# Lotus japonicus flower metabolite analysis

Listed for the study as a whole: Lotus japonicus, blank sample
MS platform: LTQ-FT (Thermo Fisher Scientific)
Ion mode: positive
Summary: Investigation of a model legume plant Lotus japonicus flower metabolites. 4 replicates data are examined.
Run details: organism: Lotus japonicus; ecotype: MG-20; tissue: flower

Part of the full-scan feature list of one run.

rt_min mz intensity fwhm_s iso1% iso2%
45.03 252.213 6.5e3 3 - -
45.06 1207.584 9.8e3 11 - -
45.07 522.256 2.3e4 8 - -
45.09 239.149 5.9e3 3 - -
45.10 207.159 6.7e4 2 - -
45.10 372.260 1.8e4 74 - -
45.10 252.213 5.6e3 3 - -
45.11 690.336 4.7e3 3 - -
45.12 1091.569 4.4e4 12 60 21
45.12 572.251 1.2e4 5 - -
45.12 408.224 9.5e3 10 - -
45.15 617.150 4.3e3 4 - -
45.16 466.265 4.9e3 5 - -
45.19 631.277 1.5e4 3 - -
45.20 730.352 1.2e4 7 - -
45.20 754.330 8.2e3 3 - -
45.20 322.296 8.0e3 15 - -
45.23 522.292 1.6e4 13 - -
45.27 447.207 1.8e4 9 - -
45.27 595.150 5.6e3 3 - -
45.27 249.203 5.4e3 5 - -
45.28 668.279 3.4e4 8 - -
45.30 429.177 3.3e4 9 23 -
45.30 436.343 9.2e3 50 - -
45.30 451.159 7.5e3 5 - -
45.33 306.264 5.6e3 4 - -
45.35 1323.638 5.8e4 9 75 -
45.35 1285.587 2.2e4 12 - -
45.36 1310.148 2.2e4 2 - -
45.37 224.186 3.8e4 64 - -
45.37 632.804 3.3e4 10 - -
45.37 1301.633 2.8e4 7 83 -
45.38 256.176 4.8e4 2 - -
45.39 650.273 4.5e4 14 - -
45.39 1282.110 2.0e4 9 - -
45.39 1325.643 1.9e4 6 - -
45.39 1293.122 1.4e4 5 - -
45.40 1300.561 2.7e4 2 - -
45.40 507.152 3.1e4 10 - -
45.40 1281.611 3.0e4 4 - -
